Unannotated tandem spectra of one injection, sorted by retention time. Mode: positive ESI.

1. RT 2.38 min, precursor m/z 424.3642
peakList <- data.frame(mz = c(59.0641, 89.0615, 133.0875, 149.0202, 167.0327, 177.1154, 239.1512, 407.3212, 407.3369),
  intensity = c(19, 31, 29, 36, 22, 14, 100, 40, 5))

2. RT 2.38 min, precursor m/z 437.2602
peakList <- data.frame(mz = c(59.0642, 98.9780, 243.0954, 256.9637, 274.9790, 295.2016, 317.0074, 355.2091, 377.1949, 395.2091, 437.2611),
  intensity = c(11, 8, 2, 47, 20, 2, 4, 6, 100, 13, 9))

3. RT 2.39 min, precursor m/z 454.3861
peakList <- data.frame(mz = c(71.0864, 85.0241, 85.0319, 149.0244, 218.0213, 396.2294, 410.2288, 437.2154, 454.3878),
  intensity = c(1, 1, 1, 10, 4, 4, 4, 2, 100))

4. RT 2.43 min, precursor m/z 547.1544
peakList <- data.frame(mz = c(104.1070, 119.0827, 195.0419, 324.9031, 351.0251, 351.0383, 429.0680, 440.9145, 445.0151, 469.1017, 487.2812, 488.2850),
  intensity = c(18, 12, 8, 14, 22, 7, 12, 4, 16, 10, 100, 57))

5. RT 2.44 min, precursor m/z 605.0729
peakList <- data.frame(mz = c(59.0637, 217.0185, 411.0243, 411.0468, 411.0664, 487.3169),
  intensity = c(5, 100, 5, 84, 13, 6))

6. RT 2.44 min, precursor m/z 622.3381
peakList <- data.frame(mz = c(104.1092, 162.9451, 236.9836, 447.2269, 562.3181, 622.3384),
  intensity = c(6, 2, 1, 6, 23, 100))

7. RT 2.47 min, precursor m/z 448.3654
peakList <- data.frame(mz = c(59.0634, 116.9685, 117.9709, 134.9800, 171.1361, 195.0350, 196.0379, 241.1942, 253.0934, 254.0916, 254.1778, 328.0114, 367.3385, 371.0444, 371.0699, 372.0356, 372.0508, 372.0616, 388.0140, 388.1405, 388.2267, 388.2392, 389.0733, 390.0677, 430.8904, 431.3137, 448.3632),
  intensity = c(50, 4, 1, 1, 2, 12, 10, 1, 8, 12, 1, 1, 2, 3, 1, 1, 1, 2, 1, 1, 1, 1, 1, 3, 1, 1, 100))

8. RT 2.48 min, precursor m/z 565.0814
peakList <- data.frame(mz = c(116.9661, 134.9759, 195.0348, 252.9560, 268.9526, 286.9676, 311.0009, 329.0069, 353.0430, 356.9010, 371.0542, 503.1771, 505.2021, 548.1624, 565.0790),
  intensity = c(5, 1, 26, 2, 5, 1, 5, 17, 7, 1, 100, 1, 2, 5, 11))

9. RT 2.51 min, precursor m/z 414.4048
peakList <- data.frame(mz = c(59.0616, 97.1036, 98.9772, 232.9803, 233.9858, 250.1660, 250.9929, 251.9964, 271.1476, 292.9972, 294.0111, 294.2093, 311.0171, 312.0254, 312.2129, 313.3112, 353.9459, 354.0360, 354.2319, 361.3023, 372.2365, 376.3175, 378.3156, 378.3318, 379.3432, 390.9676, 397.2969, 414.4101),
  intensity = c(21, 2, 2, 4, 6, 2, 4, 2, 8, 5, 6, 5, 3, 6, 8, 3, 10, 9, 50, 2, 5, 100, 5, 3, 4, 2, 8, 17))

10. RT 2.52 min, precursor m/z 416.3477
peakList <- data.frame(mz = c(59.0627, 60.0640, 67.0542, 146.0007, 159.1151, 199.0726, 232.9875, 299.1579, 314.0160, 356.2025, 356.2444, 378.3263, 381.2850, 399.2469, 399.3249, 399.3474, 416.3443),
  intensity = c(100, 1, 1, 1, 1, 4, 2, 8, 2, 4, 6, 6, 3, 34, 2, 4, 100))

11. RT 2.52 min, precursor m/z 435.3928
peakList <- data.frame(mz = c(81.0742, 116.9694, 123.1207, 154.1211, 171.1510, 195.0423, 217.0174, 256.9662, 296.2591, 314.9866, 334.3111, 362.3016, 362.3351, 375.0000, 390.2981, 418.2175, 418.3372, 435.3909),
  intensity = c(2, 2, 4, 5, 8, 12, 3, 2, 1, 24, 6, 20, 4, 7, 5, 4, 5, 100))

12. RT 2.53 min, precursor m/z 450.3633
peakList <- data.frame(mz = c(59.0633, 116.9678, 134.9789, 195.0356, 390.2661, 415.3147, 432.8968, 433.2071, 433.3008, 450.3625),
  intensity = c(10, 16, 2, 100, 1, 1, 1, 1, 2, 15))

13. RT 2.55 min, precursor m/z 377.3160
peakList <- data.frame(mz = c(58.0722, 59.0626, 81.0692, 98.9736, 98.9804, 123.1174, 196.9161, 214.9469, 256.9637, 274.9752, 275.9491, 292.9959, 316.9803, 316.9948, 317.0237, 336.1824, 336.2049, 340.7723, 377.3149),
  intensity = c(1, 1, 2, 1, 1, 9, 1, 3, 100, 31, 3, 2, 1, 1, 4, 7, 1, 7, 72))

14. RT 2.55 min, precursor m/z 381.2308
peakList <- data.frame(mz = c(154.9379, 172.9402, 172.9737, 195.0346, 238.9967, 240.9940, 258.9876, 260.9539, 260.9761, 260.9982, 261.0369, 277.0063, 301.0498, 320.9824, 320.9988, 321.2090, 339.2087, 339.2241, 339.2415, 381.2288),
  intensity = c(2, 6, 3, 1, 7, 6, 2, 7, 1, 2, 2, 3, 3, 2, 3, 100, 7, 20, 3, 13))

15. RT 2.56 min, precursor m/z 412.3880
peakList <- data.frame(mz = c(59.0626, 149.0256, 217.0166, 218.0181, 274.9337, 292.9990, 311.0153, 352.0456, 376.3175, 412.3878),
  intensity = c(46, 3, 27, 18, 8, 8, 3, 10, 100, 86))

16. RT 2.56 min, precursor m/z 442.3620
peakList <- data.frame(mz = c(59.0631, 195.0362, 321.2069, 322.2144, 335.1755, 339.2234, 340.2240, 381.9695, 382.2328, 407.3853, 425.3150, 442.3609),
  intensity = c(66, 2, 65, 83, 9, 19, 31, 3, 36, 3, 14, 100))

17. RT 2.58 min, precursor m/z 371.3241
peakList <- data.frame(mz = c(59.0642, 81.0725, 101.0622, 111.0429, 116.9685, 123.1174, 129.0578, 129.0706, 134.9828, 151.1454, 184.8509, 195.0376, 250.9983, 266.9878, 268.2565, 268.9469, 292.9990, 310.9769, 311.0021, 312.2949, 312.3111, 319.2984, 329.0094, 329.0238, 334.7792, 336.3252, 336.3498, 354.3400),
  intensity = c(90, 5, 6, 4, 45, 13, 6, 3, 12, 5, 6, 100, 7, 9, 7, 13, 9, 7, 19, 7, 5, 10, 39, 5, 5, 5, 8, 14))

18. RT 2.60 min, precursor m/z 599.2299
peakList <- data.frame(mz = c(119.0886, 226.9876, 263.1014, 281.1099, 341.1279, 372.9094, 395.2303, 439.0961, 439.1185, 459.2005, 475.1861, 479.1385, 538.9518, 555.1642, 557.1851, 599.2370),
  intensity = c(3, 21, 1, 2, 1, 2, 3, 1, 7, 2, 2, 16, 3, 3, 100, 10))

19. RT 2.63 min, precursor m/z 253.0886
peakList <- data.frame(mz = c(59.0633, 88.9384, 92.9347, 114.9528, 116.9688, 134.9792, 152.9872, 195.0359, 253.0911),
  intensity = c(38, 4, 1, 2, 75, 7, 4, 100, 10))

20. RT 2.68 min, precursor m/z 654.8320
peakList <- data.frame(mz = c(337.0233, 393.0862, 469.1176, 525.1788, 581.2410, 582.2449, 637.3024, 638.3068),
  intensity = c(6, 6, 4, 18, 64, 2, 100, 6))

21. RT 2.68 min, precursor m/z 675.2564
peakList <- data.frame(mz = c(337.0260, 393.0871, 469.1031, 525.1819, 581.2368, 581.2590, 582.2471, 582.2585, 637.2903, 637.3162, 637.3598, 638.3161, 654.3333, 673.0776, 675.2572),
  intensity = c(3, 4, 3, 16, 12, 3, 2, 1, 5, 12, 3, 2, 7, 1, 100))

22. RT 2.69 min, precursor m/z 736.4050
peakList <- data.frame(mz = c(100.1128, 736.4064),
  intensity = c(11, 100))

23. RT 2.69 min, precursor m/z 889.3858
peakList <- data.frame(mz = c(59.0639, 59.0732, 195.0373, 253.0895, 659.2740, 659.3011, 660.2972, 695.3519, 695.3762, 889.3860),
  intensity = c(5, 1, 34, 100, 1, 2, 3, 21, 3, 12))

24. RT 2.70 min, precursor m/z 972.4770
peakList <- data.frame(mz = c(525.1771, 581.2410, 637.3026, 654.3292, 972.4797),
  intensity = c(2, 16, 100, 18, 16))

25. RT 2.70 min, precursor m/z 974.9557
peakList <- data.frame(mz = c(525.1783, 581.2435, 582.2415, 583.2342, 584.2435, 637.3044, 638.3027, 639.3038, 639.3388, 640.3156, 641.3129, 654.3345, 655.3241, 656.3369, 657.1865, 657.3312, 659.2828, 695.3411, 974.9564),
  intensity = c(2, 36, 6, 1, 3, 100, 21, 10, 3, 9, 3, 18, 4, 5, 3, 3, 71, 1, 51))

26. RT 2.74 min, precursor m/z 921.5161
peakList <- data.frame(mz = c(119.0858, 133.1001, 145.0999, 161.0960, 175.1480, 177.1635, 185.1306, 193.1574, 211.1480, 215.1780, 267.2104, 285.2206, 583.2565, 637.3038, 638.3006, 639.3081, 640.3123, 786.3028, 817.3056, 904.3755, 921.5136),
  intensity = c(1, 1, 1, 16, 9, 2, 1, 6, 2, 1, 7, 100, 1, 2, 2, 3, 2, 2, 1, 11, 34))

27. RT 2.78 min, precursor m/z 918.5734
peakList <- data.frame(mz = c(282.2800, 581.2399, 637.3038, 765.2870, 783.2886, 883.3013, 883.3251, 883.3598, 901.3373, 901.3663, 918.5634),
  intensity = c(4, 40, 100, 6, 2, 3, 4, 14, 13, 28, 70))

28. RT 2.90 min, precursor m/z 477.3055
peakList <- data.frame(mz = c(59.0619, 116.9673, 117.9701, 123.1169, 195.0354, 196.0231, 196.0399, 217.0171, 234.8933, 252.8964, 284.9231, 313.0200, 328.9971, 354.9224, 354.9862, 370.1282, 370.9622, 372.9874, 375.1588, 404.3466, 416.9223, 416.9659, 416.9803, 417.1388, 417.2296, 434.9911, 435.2045, 477.3101),
  intensity = c(7, 19, 4, 5, 100, 3, 25, 2, 6, 4, 5, 5, 3, 4, 4, 4, 4, 4, 3, 14, 17, 3, 9, 3, 5, 5, 3, 39))

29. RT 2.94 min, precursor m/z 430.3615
peakList <- data.frame(mz = c(59.0627, 115.0760, 119.0899, 195.0295, 311.2899, 372.0829, 386.2481, 395.2669, 400.2686, 413.2262, 413.2907, 413.3230, 430.3618),
  intensity = c(64, 8, 3, 4, 16, 9, 9, 29, 6, 9, 6, 21, 100))

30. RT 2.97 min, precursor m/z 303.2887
peakList <- data.frame(mz = c(57.0752, 59.0628, 89.0597, 97.9966, 107.0730, 131.0889, 138.9686, 156.9729, 175.1465, 180.8895, 180.9840, 181.0104, 182.9698, 183.0379, 198.9819, 199.0222, 201.0478, 217.0250, 220.9114, 220.9725, 221.0037, 242.9644, 260.9738, 260.9922, 261.0298, 262.1106, 268.2422, 286.2915),
  intensity = c(5, 57, 23, 10, 32, 8, 100, 13, 18, 9, 57, 30, 53, 5, 15, 50, 5, 20, 10, 75, 10, 72, 20, 17, 11, 6, 45, 23))

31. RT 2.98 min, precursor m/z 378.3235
peakList <- data.frame(mz = c(57.0716, 81.0713, 95.0882, 98.9763, 119.0880, 121.0987, 123.1171, 124.1204, 179.1049, 214.9595, 256.9647, 257.9663, 274.9749, 275.2609, 275.9810, 279.0924, 297.0063, 318.0273, 341.7775, 343.2236, 343.3021, 361.2093, 361.2495, 361.2814, 361.3306, 378.3234),
  intensity = c(1, 4, 1, 1, 1, 1, 15, 1, 1, 1, 6, 5, 2, 1, 1, 1, 2, 1, 3, 1, 1, 1, 1, 1, 2, 100))

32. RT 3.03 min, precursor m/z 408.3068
peakList <- data.frame(mz = c(81.0199, 94.0269, 122.0591, 136.0730, 137.0812, 149.0246, 150.0886, 164.1036, 178.1201, 179.1259, 192.1359, 195.1248, 206.1507, 220.1666, 221.1741, 222.1836, 236.1628, 248.1617, 249.1732, 249.2060, 250.1776, 266.1718, 278.2106, 294.2012, 362.3027, 391.3459, 406.2910, 408.3082),
  intensity = c(13, 5, 2, 3, 1, 2, 5, 6, 8, 2, 6, 2, 11, 8, 61, 5, 3, 6, 3, 4, 100, 36, 6, 3, 23, 1, 22, 74))

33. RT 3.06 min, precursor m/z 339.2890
peakList <- data.frame(mz = c(59.0684, 98.9757, 98.9905, 131.0850, 158.9959, 159.0349, 159.1154, 162.9353, 172.9411, 174.9450, 177.0063, 177.0363, 180.9742, 213.1473, 214.9580, 218.9452, 219.0169, 219.0550, 237.0305, 256.9641, 274.9792, 278.9516, 279.0240, 279.0746, 279.2314, 297.0969, 297.2380, 339.2845),
  intensity = c(12, 46, 6, 10, 100, 11, 6, 6, 11, 14, 43, 8, 12, 5, 11, 6, 81, 28, 8, 53, 34, 12, 14, 10, 25, 19, 9, 40))

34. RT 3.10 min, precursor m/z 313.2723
peakList <- data.frame(mz = c(57.0715, 59.0667, 67.0582, 71.0556, 81.0722, 91.0546, 93.0722, 95.0803, 135.1152, 149.0228, 149.0440, 164.0973, 205.0881, 225.2194, 239.0685, 253.2182, 313.2731),
  intensity = c(4, 2, 2, 3, 6, 67, 4, 4, 9, 100, 7, 3, 43, 49, 4, 44, 16))

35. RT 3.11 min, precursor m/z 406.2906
peakList <- data.frame(mz = c(59.0635, 123.1127, 125.0889, 223.0625, 248.1605, 257.9142, 266.1733, 283.2624, 297.0747, 369.3025, 406.2924),
  intensity = c(3, 7, 2, 15, 15, 20, 30, 55, 25, 12, 100))

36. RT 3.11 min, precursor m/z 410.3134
peakList <- data.frame(mz = c(71.0892, 81.0188, 113.1317, 115.0779, 128.9548, 149.0225, 151.0938, 167.0319, 206.1545, 208.1554, 221.1747, 222.1789, 250.1807, 251.1815, 252.1783, 261.1478, 268.1756, 279.1609, 374.3009, 393.2347, 408.2872, 410.3183),
  intensity = c(2, 3, 6, 3, 3, 100, 7, 4, 6, 6, 6, 42, 2, 23, 29, 9, 4, 40, 11, 31, 32, 81))

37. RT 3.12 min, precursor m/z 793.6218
peakList <- data.frame(mz = c(164.1036, 221.1727, 222.1823, 250.1780, 266.1670, 362.2997, 362.3167, 406.2919, 408.3082),
  intensity = c(1, 26, 5, 25, 8, 16, 5, 22, 100))

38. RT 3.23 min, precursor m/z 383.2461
peakList <- data.frame(mz = c(323.2251, 341.2353, 359.2469, 383.2501),
  intensity = c(100, 44, 4, 24))

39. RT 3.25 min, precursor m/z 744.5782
peakList <- data.frame(mz = c(117.0893, 133.0865, 184.0727, 221.1333, 325.1948, 367.2748, 411.0497, 603.4219, 683.4965, 684.5037, 684.5466, 709.2038, 727.4276, 727.5342, 727.5712, 744.5771),
  intensity = c(1, 3, 2, 3, 2, 2, 2, 1, 9, 21, 2, 3, 1, 3, 9, 100))

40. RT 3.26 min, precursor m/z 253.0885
peakList <- data.frame(mz = c(59.0632, 88.9370, 114.9525, 116.9685, 134.9787, 152.9907, 195.0360, 253.0892),
  intensity = c(41, 2, 3, 63, 5, 3, 100, 12))

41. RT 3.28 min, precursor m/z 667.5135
peakList <- data.frame(mz = c(309.2111, 323.2278, 327.2219, 341.2371, 353.2432, 359.2462, 383.2494, 383.2635, 401.2595, 473.3934, 533.2063, 581.2487, 581.2708, 607.2200, 607.4850, 607.5049, 607.5328, 625.4937, 632.2180, 667.5154),
  intensity = c(18, 31, 4, 22, 1, 4, 4, 2, 3, 1, 3, 1, 2, 1, 19, 14, 3, 3, 1, 100))

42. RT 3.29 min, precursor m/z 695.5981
peakList <- data.frame(mz = c(217.0200, 333.2865, 350.2918, 351.3076, 369.3161, 369.3429, 411.0476, 411.0710, 580.5418, 635.4859),
  intensity = c(11, 1, 1, 100, 3, 1, 9, 1, 6, 2))

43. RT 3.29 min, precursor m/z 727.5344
peakList <- data.frame(mz = c(253.0910, 309.2086, 323.2253, 327.2179, 341.2349, 359.2459, 383.2492, 401.2562, 401.2722, 441.9789, 443.2636, 607.4935, 667.4142, 667.5133, 685.5209, 685.5486, 727.5385),
  intensity = c(2, 14, 14, 6, 7, 1, 13, 1, 2, 2, 25, 15, 1, 100, 3, 1, 7))

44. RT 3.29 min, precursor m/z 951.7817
peakList <- data.frame(mz = c(309.2069, 323.2206, 327.2182, 341.2280, 341.2363, 383.2487, 607.4937, 667.5122, 667.5764, 674.4916, 685.5309, 757.6474, 891.7576, 951.7816),
  intensity = c(5, 8, 3, 2, 1, 2, 19, 100, 2, 6, 9, 1, 15, 30))

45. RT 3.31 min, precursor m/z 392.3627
peakList <- data.frame(mz = c(58.0674, 59.0629, 59.0887, 65.0457, 69.0703, 119.0925, 120.0986, 123.1163, 134.1165, 148.1320, 149.0212, 150.0276, 162.1493, 176.1650, 190.1757, 195.0350, 204.1924, 205.2046, 206.2091, 233.1956, 234.2034, 250.1988, 262.2356, 271.9368, 280.1660, 293.2475, 346.3292, 351.3080),
  intensity = c(2, 82, 2, 2, 2, 2, 2, 7, 2, 2, 7, 4, 3, 1, 5, 2, 23, 4, 4, 8, 100, 24, 4, 10, 3, 2, 4, 41))

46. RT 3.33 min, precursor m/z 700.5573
peakList <- data.frame(mz = c(89.0572, 133.0823, 195.0321, 356.2885, 356.3173, 367.2776, 640.1237, 659.2717, 683.3480, 683.5365, 700.5518),
  intensity = c(2, 11, 2, 51, 11, 9, 6, 15, 3, 33, 100))

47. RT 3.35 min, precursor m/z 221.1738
peakList <- data.frame(mz = c(59.0624, 59.0732, 62.9852, 98.9795, 100.9780, 101.0102, 102.9658, 117.1121, 119.0158, 120.9792, 137.0672, 143.0184, 143.0547, 146.0811, 161.0311, 161.0671, 163.0749, 175.1139, 203.0757, 203.1120),
  intensity = c(100, 18, 5, 75, 20, 79, 10, 43, 54, 29, 8, 16, 24, 32, 54, 42, 8, 9, 100, 52))

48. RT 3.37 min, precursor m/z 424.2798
peakList <- data.frame(mz = c(96.9929, 133.0834, 149.0231, 237.1485, 239.1451, 265.1460, 266.1500, 282.1589, 323.2208, 341.2307, 407.3338, 424.2782),
  intensity = c(2, 17, 11, 61, 19, 5, 14, 10, 39, 20, 20, 100))

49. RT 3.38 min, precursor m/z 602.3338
peakList <- data.frame(mz = c(81.0202, 192.1343, 195.0371, 206.1538, 217.0195, 220.1682, 221.1749, 249.1619, 250.1785, 266.1740, 266.2018, 362.3117, 407.9854, 408.2904, 408.3114, 491.0041, 602.3372),
  intensity = c(14, 3, 9, 9, 78, 6, 61, 7, 50, 27, 10, 3, 6, 8, 100, 7, 60))

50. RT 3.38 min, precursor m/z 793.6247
peakList <- data.frame(mz = c(81.0177, 164.1038, 192.1329, 220.1634, 221.1753, 250.1791, 266.1748, 266.1949, 294.1707, 362.3148, 408.3057),
  intensity = c(2, 3, 2, 3, 60, 26, 7, 6, 3, 9, 100))

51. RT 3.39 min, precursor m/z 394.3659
peakList <- data.frame(mz = c(57.0713, 59.0654, 67.0607, 69.0733, 81.0718, 89.0616, 95.0884, 97.1020, 109.1022, 123.1160, 133.0863, 150.0214, 151.0986, 177.1172, 195.1234, 227.1943, 232.9842, 250.9938, 293.0078, 311.0144, 359.2961, 359.3233, 359.3376, 376.3514, 377.2480, 377.2679, 377.3371, 394.3640),
  intensity = c(2, 2, 2, 4, 4, 4, 5, 3, 4, 10, 3, 2, 2, 4, 32, 4, 8, 4, 2, 4, 4, 6, 6, 5, 3, 8, 86, 100))

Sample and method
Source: Mus musculus
Genotype: db/db diabetic
Material: Retina
Method: positive ion mode
Health: diabetic
Study: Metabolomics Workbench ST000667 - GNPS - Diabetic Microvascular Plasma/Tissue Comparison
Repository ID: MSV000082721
